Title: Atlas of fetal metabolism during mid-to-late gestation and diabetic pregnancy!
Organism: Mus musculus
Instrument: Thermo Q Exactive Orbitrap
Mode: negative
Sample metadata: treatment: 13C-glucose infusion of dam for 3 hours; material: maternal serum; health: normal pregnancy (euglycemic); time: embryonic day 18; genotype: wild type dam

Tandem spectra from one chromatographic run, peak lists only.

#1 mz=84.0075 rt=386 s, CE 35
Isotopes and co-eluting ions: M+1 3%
above 50% of base peak at m/z 80.9547 53.6871 76.8725 59.4793 64.2459 60.1716 51.3042.

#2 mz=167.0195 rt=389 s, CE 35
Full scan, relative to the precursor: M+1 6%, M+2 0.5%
above 50% of base peak at m/z 167.0195 124.0136.
below 10% at m/z 96.0187 68.9941 69.0079 142.0244 97.0028 79.9557.

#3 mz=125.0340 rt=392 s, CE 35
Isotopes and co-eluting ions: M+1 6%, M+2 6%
above 50% of base peak at m/z 81.0442.
below 10% at m/z 125.0342 51.9924.

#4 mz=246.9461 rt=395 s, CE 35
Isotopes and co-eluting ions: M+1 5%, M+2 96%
above 50% of base peak at m/z 167.0195.
below 10% at m/z 78.9173 124.0136.

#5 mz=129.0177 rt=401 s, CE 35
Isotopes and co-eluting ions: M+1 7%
above 50% of base peak at m/z 58.9923 68.9942 67.0173 85.0279.
10-50% at m/z 57.0331 129.0169 74.0231.
below 10% at m/z 68.0489 92.9266 71.0121 83.0124 58.0284.

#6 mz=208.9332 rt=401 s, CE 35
above 50% of base peak at m/z 104.9999 58.9946 154.9457.
10-50% at m/z 173.0918 72.9915 172.9563 92.9263 87.0072 102.9841 64.9511.
below 10% at m/z 75.0070 91.0018 131.0815 71.0122.

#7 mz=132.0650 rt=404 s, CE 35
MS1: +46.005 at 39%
above 50% of base peak at m/z 96.9679.
10-50% at m/z 78.9574.
below 10% at m/z 74.0231.

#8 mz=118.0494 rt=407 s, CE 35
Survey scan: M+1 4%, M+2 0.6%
above 50% of base peak at m/z 74.0231 72.0075.
10-50% at m/z 118.0493.

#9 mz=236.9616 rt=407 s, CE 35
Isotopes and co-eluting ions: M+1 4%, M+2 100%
above 50% of base peak at m/z 78.9173.

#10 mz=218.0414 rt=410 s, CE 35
above 50% of base peak at m/z 91.2413 207.7162.

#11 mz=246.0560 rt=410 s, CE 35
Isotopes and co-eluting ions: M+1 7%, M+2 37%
above 50% of base peak at m/z 196.0634 166.0527.
10-50% at m/z 167.0195.
below 10% at m/z 79.9554.

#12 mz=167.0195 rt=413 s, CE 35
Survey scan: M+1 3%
above 50% of base peak at m/z 167.0195 124.0136.
below 10% at m/z 96.0187 68.9942 132.8663 69.0077 142.0243 74.0223 92.9263 89.0412 79.9554 124.0517 97.0023.

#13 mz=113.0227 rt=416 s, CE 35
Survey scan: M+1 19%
above 50% of base peak at m/z 71.0123.
10-50% at m/z 87.0347.
below 10% at m/z 86.0313 71.0486 98.0232 72.0158 68.9942.

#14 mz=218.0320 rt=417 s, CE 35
above 50% of base peak at m/z 58.2715 150.3955 106.4462 130.5442 102.8810 51.2028 72.1416 73.1618.

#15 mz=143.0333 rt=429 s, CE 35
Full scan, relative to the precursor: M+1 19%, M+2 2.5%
above 50% of base peak at m/z 71.0123 127.0497 115.0022.
10-50% at m/z 128.0336 87.0072 84.0438 83.0487 101.0591 109.0391 74.0230 102.0542 87.0345 56.9941 125.0343.

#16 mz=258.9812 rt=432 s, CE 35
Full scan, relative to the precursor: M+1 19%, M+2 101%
above 50% of base peak at m/z 78.9173.

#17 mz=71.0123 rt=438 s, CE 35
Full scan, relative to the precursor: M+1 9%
above 50% of base peak at m/z 71.0123.
below 10% at m/z 57.4449 50.7260 58.2613 53.6148.

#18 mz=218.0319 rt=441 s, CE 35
above 50% of base peak at m/z 134.4398 180.0556 61.3595.

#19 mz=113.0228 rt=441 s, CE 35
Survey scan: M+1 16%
above 50% of base peak at m/z 85.0279.
10-50% at m/z 57.0331 84.0201 113.0226.
below 10% at m/z 95.0121 86.0313 71.0122 83.0120 67.0173 68.9941 55.0174 72.9914.

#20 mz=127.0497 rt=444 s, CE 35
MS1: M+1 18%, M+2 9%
above 50% of base peak at m/z 88.0388.
below 10% at m/z 58.9923 68.9942 88.0172.

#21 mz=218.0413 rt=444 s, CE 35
above 50% of base peak at m/z 72.7968 78.2661 50.7128 50.4185 63.8062 55.9555 51.6182.

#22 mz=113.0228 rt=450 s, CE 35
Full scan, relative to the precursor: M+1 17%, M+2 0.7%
above 50% of base peak at m/z 71.0123 87.0347 86.0313.
10-50% at m/z 58.0365 86.0266 68.9941 88.0379.
below 10% at m/z 71.0486 97.0190 59.0398 98.0228 59.0123 85.0281 85.0236.

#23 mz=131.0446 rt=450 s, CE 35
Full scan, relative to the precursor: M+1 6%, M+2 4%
above 50% of base peak at m/z 87.0347 115.0289.
10-50% at m/z 71.0123 86.0310 72.0157 80.9637 88.0386 89.0425 72.9916 68.9942 116.0245 63.9874 73.0278.

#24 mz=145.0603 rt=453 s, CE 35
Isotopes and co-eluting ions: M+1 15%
above 50% of base peak at m/z 145.0602 127.0497.
10-50% at m/z 128.0337 84.0439 109.0392 101.0704 125.0341 74.0233.
below 10% at m/z 128.0528 72.0075 107.0234 82.0282 98.0229 99.0548.

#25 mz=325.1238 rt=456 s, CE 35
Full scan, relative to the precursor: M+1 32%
above 50% of base peak at m/z 145.0602.
10-50% at m/z 127.0496.
below 10% at m/z 128.0337 125.0340 109.0392.

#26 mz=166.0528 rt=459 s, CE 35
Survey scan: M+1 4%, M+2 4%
above 50% of base peak at m/z 79.9558 80.9637.
10-50% at m/z 81.9516 124.0057 137.0093 82.9595 153.0057 68.9944 81.9596.
below 10% at m/z 138.0012.

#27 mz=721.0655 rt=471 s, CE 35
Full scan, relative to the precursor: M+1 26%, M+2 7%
above 50% of base peak at m/z 525.0807 659.0653 511.0644 285.0393 329.0290.
10-50% at m/z 555.0545 527.0961 401.0179 615.0754 384.9859 311.0187 641.0554 583.0482 513.0812.

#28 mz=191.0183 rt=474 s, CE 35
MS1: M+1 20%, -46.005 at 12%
above 50% of base peak at m/z 111.0072 87.0072.
10-50% at m/z 101.0228 71.0123 85.0278 89.0228 112.0108 83.0123 164.9382 129.0176.
below 10% at m/z 173.0438 57.0330 59.0123 73.0281.

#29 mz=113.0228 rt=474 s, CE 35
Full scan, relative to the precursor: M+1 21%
above 50% of base peak at m/z 71.0122.
10-50% at m/z 71.0489 68.9944.
below 10% at m/z 87.0349 56.0208 59.0123.

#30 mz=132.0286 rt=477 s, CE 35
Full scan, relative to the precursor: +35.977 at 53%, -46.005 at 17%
above 50% of base peak at m/z 88.0388.
10-50% at m/z 132.0285.
below 10% at m/z 90.9695 86.0231 114.0179 88.0612.
